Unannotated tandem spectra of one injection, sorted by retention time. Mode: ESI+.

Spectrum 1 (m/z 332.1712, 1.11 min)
strong (>30%): 84.0150 86.0666 102.0273 116.0440 130.0613 132.0771 155.0595 173.0707 187.0883
medium (5-30%): 70.0333 110.0398 112.0487 127.0616 128.0461 129.0767 142.0623 142.0993 143.0989 144.0455 148.0399 152.0504 156.0596 157.0760 158.0699 159.0640 169.0775 175.0885 185.0721 187.1237 197.1080 201.0687 203.1233 215.1208 217.1005 233.1322 243.1186

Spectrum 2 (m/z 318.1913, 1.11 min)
strong (>30%): 114.0647 173.1072
medium (5-30%): 86.0663 101.0436 115.0684 116.0445 129.0775 142.0625 174.1104 201.1045 231.1522
weak (<5%): 70.0330 84.0137 84.0493 120.0551 132.0767 143.0940 159.0561 216.1073

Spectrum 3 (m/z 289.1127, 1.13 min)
strong (>30%): 192.0098
medium (5-30%): 86.0662 130.0076 139.0090 142.0589 143.0945 154.1103 155.0046 157.0209 162.9809 167.0057 180.0083 180.9930 182.1329 185.0783 189.1056 193.0135 223.0837 224.0697 226.0831 234.0583 241.0958
weak (<5%): 72.0494 95.0307 107.0334 125.9988 129.0238 129.0775 148.0606 156.0555 161.9982 163.9839 168.0103 175.0995 190.1030 267.1188

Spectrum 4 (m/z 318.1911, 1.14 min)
strong (>30%): 86.0664 114.0646 173.1073
medium (5-30%): 101.0432 115.0675 116.0437 129.0778 142.0627 174.1125 201.1048 231.1542
weak (<5%): 84.0131 84.0506 132.0766 136.0510 155.0957 203.0855 225.0839

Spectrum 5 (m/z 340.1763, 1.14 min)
strong (>30%): 136.9990 194.0623
medium (5-30%): 120.0548 187.1250 195.0660 340.1758
weak (<5%): 130.0611 138.0046 176.0867 204.1496 221.1118 308.1482

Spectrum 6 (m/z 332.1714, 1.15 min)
strong (>30%): 84.0137 86.0661 102.0266 130.0611 132.0774 155.0592 173.0713
medium (5-30%): 70.0318 72.0481 74.0283 84.0509 110.0401 112.0479 116.0440 120.0539 127.0624 128.0449 129.0770 133.0803 142.0623 142.1010 144.0424 152.0837 157.0740 157.1108 174.0735 175.0916 187.0882 187.1238 197.1091 201.0675 203.1217 215.1207 217.1007 233.1332 243.1184

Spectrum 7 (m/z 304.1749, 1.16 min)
strong (>30%): 86.0662 100.0476 120.0556 132.0775 145.0740
medium (5-30%): 72.0470 74.0282 84.0140 84.0503 101.0430 110.0338 116.0446 127.0602 128.0460 129.0756 146.0786 147.0549 155.0591 157.0531 158.0952 159.0936 169.1160 173.0700 187.1240 189.1031 191.0987 197.1091 203.1186 205.0991 215.1212 233.1343
weak (<5%): 70.0320 112.0496 146.0365 185.1435 243.1197

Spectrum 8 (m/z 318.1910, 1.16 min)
strong (>30%): 86.0664 114.0643 173.1075
medium (5-30%): 84.0139 84.0505 101.0429 115.0677 116.0436 129.0769 132.0773 142.0622 174.1109 201.1046 231.1538
weak (<5%): 70.0332 110.0422 141.0422 155.0946 189.1035 203.0792 225.0870

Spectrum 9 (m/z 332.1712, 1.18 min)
strong (>30%): 84.0134 86.0666 102.0267 130.0612 132.0773 155.0589 173.0714
medium (5-30%): 70.0328 72.0487 74.0274 110.0359 112.0484 116.0447 120.0535 127.0620 128.0457 129.0773 142.0985 143.0949 144.0435 152.0497 157.0771 159.0541 169.0761 169.1123 175.0870 185.0753 187.0857 187.1224 197.1091 201.0674 215.1201 217.1008 233.1333 243.1175 272.1503

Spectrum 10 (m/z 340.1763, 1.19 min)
strong (>30%): 136.9990 194.0619
medium (5-30%): 120.0546 138.0027 187.1248 195.0661 340.1772
weak (<5%): 130.0602 155.0952 204.1521 308.1476

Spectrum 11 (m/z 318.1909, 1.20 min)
strong (>30%): 86.0663 114.0650 142.0613 173.1076
medium (5-30%): 70.0322 72.0482 74.0267 84.0510 87.0702 101.0426 102.0255 110.0437 115.0670 116.0436 120.0546 128.0806 129.0775 132.0761 143.0943 155.0959 157.0800 171.0928 174.1116 201.1042 216.1073 219.1179 225.0800
weak (<5%): 84.0143 121.0405 130.0603 159.0493 161.0726 169.0389 183.0927 200.0730 231.1546

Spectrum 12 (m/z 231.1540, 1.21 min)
strong (>30%): 72.0489
medium (5-30%): 70.0324 86.0662 116.0441 132.0765
weak (<5%): 73.0524

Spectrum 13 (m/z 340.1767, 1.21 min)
strong (>30%): 136.9990 194.0618
medium (5-30%): 120.0547 138.0025 187.1257 195.0655 204.1537 340.1754
weak (<5%): 130.0613 155.0956 308.1475

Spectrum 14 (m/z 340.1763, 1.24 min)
strong (>30%): 136.9990 194.0619
medium (5-30%): 120.0549 138.0036 195.0646 204.1511 340.1761
weak (<5%): 130.0614 136.0522 155.0948 187.1246 308.1497

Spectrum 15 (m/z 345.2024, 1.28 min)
strong (>30%): 86.0661 144.0418 161.0701
medium (5-30%): 70.0332 72.0492 84.0138 84.0493 101.0431 102.0267 104.0421 110.0434 115.0595 116.0438 129.0780 145.0443 147.0901 157.1111 158.0704 162.0511 175.0965 183.0932 201.1052 228.1185 229.1012
weak (<5%): 117.0743 120.0534 130.0264 132.0789 143.0939 154.0670 155.0932 158.0943 173.0687 185.1064 187.0540 194.0617

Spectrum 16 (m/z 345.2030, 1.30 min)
strong (>30%): 86.0665 144.0421 161.0701
medium (5-30%): 72.0496 84.0137 84.0499 110.0438 115.0598 116.0439 117.0778 118.0589 129.0771 136.0512 139.0599 143.0581 145.0468 153.0332 157.1119 162.0533 175.0961 183.0927 201.1058 228.1183 229.0999
weak (<5%): 102.0276 104.0439 120.0560 130.0617 141.0762 143.0958 156.0541 158.0960 158.1116 171.0909 194.0640 200.1204

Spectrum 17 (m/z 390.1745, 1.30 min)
strong (>30%): 86.0662 102.0269 132.0769 150.0680 198.0945 216.1051 219.0103 230.1229 301.0702 309.1690 339.1801
medium (5-30%): 72.0488 84.0135 129.0403 129.0773 144.0424 154.0638 155.0950 159.0654 164.0860 167.0596 180.0824 182.0975 195.0577 197.1091 201.1039 210.0931 212.1101 213.0691 231.0802 231.1513 243.1172 258.1194 307.1530 355.1764 357.1924

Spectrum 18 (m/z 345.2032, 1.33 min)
strong (>30%): 86.0665 144.0419 161.0699
medium (5-30%): 70.0323 72.0496 84.0141 110.0438 116.0442 120.0557 129.0767 145.0447 157.1100 162.0546 175.0977 183.0925 211.0905 228.1196 229.1024
weak (<5%): 87.0678 101.0428 102.0273 115.0601 117.0756 118.0607 141.0788 143.0929 156.0797 159.0580 171.0936 173.1115 175.0539 184.0958 200.1215 201.1044 217.0662 233.0988

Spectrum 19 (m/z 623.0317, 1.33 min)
strong (>30%): 477.9865 540.0041 623.0316
medium (5-30%): 289.9330 331.9437 351.9497 393.9639 413.9709 415.9658 455.9819 475.9911 541.0068 558.0135
weak (<5%): 269.9217 290.9135 457.9772 478.9879 559.0111

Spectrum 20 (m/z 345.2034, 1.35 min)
strong (>30%): 84.0140 86.0665 144.0414 161.0698 229.1010
medium (5-30%): 70.0329 72.0493 84.0505 102.0285 104.0434 110.0426 116.0450 117.0757 118.0602 120.0536 129.0764 130.0256 145.0465 152.0482 155.0965 156.0538 157.1107 158.0681 162.0536 173.0691 173.1058 175.0958 183.0930 194.0634 195.0928 201.0714 201.1052 211.0949 221.0624 228.1179 233.0963

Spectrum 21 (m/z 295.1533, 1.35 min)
strong (>30%): 86.0666 120.0543 136.0514
medium (5-30%): 84.0138 84.0506 91.0244 105.0433 119.0229 123.0187 129.0762 137.0548 156.0525 165.0343 166.0647 182.0612
weak (<5%): 101.0420 110.0439 112.0573 118.0403 119.0584 121.0585 143.0594 145.0768 147.0225 149.0714 154.0660 155.0626 157.0754 158.0745 159.0945 167.0624 175.0527 175.0948 177.0766 185.0765 188.0517

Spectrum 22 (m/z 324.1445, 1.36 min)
strong (>30%): 120.0552 166.0647
medium (5-30%): 86.0662 121.0574 129.0768 131.0563 162.0699 175.0980 177.0659 207.0941 253.1029
weak (<5%): 84.0501 91.0248 110.0435 130.0253 136.0507 159.0554 172.0546 213.1036 235.0920

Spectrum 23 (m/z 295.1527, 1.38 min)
strong (>30%): 120.0542 136.0510
medium (5-30%): 84.0506 86.0665 91.0254 110.0431 119.0229 120.0256 123.0173 129.0759 137.0550 147.0223 165.0322 166.0648 182.0595 205.0763
weak (<5%): 70.0337 105.0412 116.0438 121.0573 132.0551 133.0764 137.9747 156.0544 157.0779 158.0706 167.0664 173.0520 174.0718 185.0736 189.0604 203.0491 216.0531 223.0914

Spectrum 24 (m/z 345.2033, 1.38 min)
strong (>30%): 86.0666 144.0418 161.0698 162.0546
medium (5-30%): 70.0325 72.0486 84.0140 84.0500 101.0436 102.0273 110.0441 116.0442 117.0779 118.0607 120.0542 129.0775 141.0796 143.0580 143.0937 152.0481 155.0948 157.1118 163.0529 167.0621 171.0940 175.0981 183.0928 184.0936 194.0605 199.1636 201.1040 211.0937 228.1178 229.1036 233.0950 345.2022

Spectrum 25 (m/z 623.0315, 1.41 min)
strong (>30%): 540.0038 623.0317
medium (5-30%): 289.9305 331.9430 351.9521 393.9632 413.9699 415.9642 455.9832 457.9771 475.9907 477.9869 541.0069 558.0153
weak (<5%): 290.9156 353.9474 373.9577

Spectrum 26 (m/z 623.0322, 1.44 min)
strong (>30%): 540.0034 623.0320
medium (5-30%): 331.9431 393.9633 413.9702 415.9676 455.9841 457.9780 475.9882 477.9847 541.0040 558.0169
weak (<5%): 289.9303 351.9500 353.9461 478.9859

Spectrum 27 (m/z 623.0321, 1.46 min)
strong (>30%): 477.9852 540.0046 623.0319
medium (5-30%): 331.9443 351.9511 393.9636 413.9706 415.9656 455.9817 475.9892 541.0053 558.0142
weak (<5%): 289.9326 349.9552 353.9478 457.9803

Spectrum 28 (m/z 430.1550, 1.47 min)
strong (>30%): 342.0506 413.1283 430.1552
medium (5-30%): 72.0488 86.0665 110.0437 116.0435 120.0544 129.0764 144.0430 145.0735 155.0604 155.0965 157.1105 159.0892 162.0547 166.0661 173.1093 183.0931 187.0879 200.1203 201.0693 201.1041 203.0847 214.0997 215.0862 269.0189 270.0246 296.0430 314.0194 315.0256 324.0413 332.0343 343.0544 414.1279 428.1938

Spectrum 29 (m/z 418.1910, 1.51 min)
strong (>30%): 136.9991 194.0618
medium (5-30%): 195.0650 208.0792 265.1402 282.1678 418.1900
weak (<5%): 138.0026

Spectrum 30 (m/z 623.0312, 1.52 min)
strong (>30%): 477.9851 540.0038 623.0317
medium (5-30%): 289.9307 331.9442 393.9622 413.9698 415.9654 455.9819 457.9791 475.9883 541.0070 558.0129
weak (<5%): 269.9247 291.9269 351.9512

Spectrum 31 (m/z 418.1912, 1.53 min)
strong (>30%): 136.9991 194.0620
medium (5-30%): 195.0651 208.0788 265.1409 282.1681 418.1903
weak (<5%): 138.0024

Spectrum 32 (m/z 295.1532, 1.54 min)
strong (>30%): 136.0513
medium (5-30%): 86.0658 91.0249 119.0233 120.0547 137.0558
weak (<5%): 102.0263 110.0422 173.0511

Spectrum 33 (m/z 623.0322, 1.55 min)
strong (>30%): 477.9856 540.0032 623.0312
medium (5-30%): 289.9306 331.9422 351.9532 393.9636 413.9709 415.9662 455.9845 457.9779 475.9906 541.0093 558.0151
weak (<5%): 309.9400 329.9460 333.9386 353.9474 373.9542

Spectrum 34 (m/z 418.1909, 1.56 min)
strong (>30%): 136.9991 194.0620
medium (5-30%): 195.0653 208.0787 265.1410 282.1682 418.1906
weak (<5%): 138.0024

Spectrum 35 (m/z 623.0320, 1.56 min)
strong (>30%): 540.0038 623.0308
medium (5-30%): 289.9328 331.9447 351.9506 393.9633 413.9694 415.9642 455.9836 475.9872 477.9864 541.0067 558.0132
weak (<5%): 290.9118 395.9614

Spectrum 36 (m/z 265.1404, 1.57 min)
strong (>30%): 120.0547
medium (5-30%): 103.0262 121.0580 164.0490 220.1152
weak (<5%): 110.0438 119.0450

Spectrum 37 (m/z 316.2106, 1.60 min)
strong (>30%): 86.0667
medium (5-30%): 70.0326 116.0433 129.0767 142.0988 143.0963 159.0452 173.1067 199.1623 203.1213 216.1066
weak (<5%): 69.0382 84.0135 84.0502 110.0457 117.0451 120.0552 126.0290 130.0224 157.0748 169.1117 170.0389 175.0965 176.0707 187.0978 219.1199

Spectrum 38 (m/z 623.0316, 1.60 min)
strong (>30%): 540.0035 623.0308
medium (5-30%): 289.9288 331.9435 351.9503 393.9631 413.9694 415.9649 455.9815 475.9887 477.9843 541.0045 558.0145
weak (<5%): 353.9473 395.9607

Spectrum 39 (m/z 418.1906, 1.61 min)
strong (>30%): 136.9991 194.0619
medium (5-30%): 195.0652 208.0786 265.1403 282.1678 418.1902
weak (<5%): 138.0025

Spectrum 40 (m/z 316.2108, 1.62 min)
strong (>30%): 86.0665
medium (5-30%): 70.0338 87.0691 116.0431 129.0773 142.0991 159.0426 173.1078 199.1613 203.1194 216.1049
weak (<5%): 84.0138 84.0509 110.0448 114.0632 191.0848

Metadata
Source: Ramaria gelatonosa var. oregonensis
Mass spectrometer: impact HD
Material: mushroom fruiting body tissue
Extract: methanol
Setting: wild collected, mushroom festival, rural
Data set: Mount Pisgah Mushrooms 2019 Samples
Accession: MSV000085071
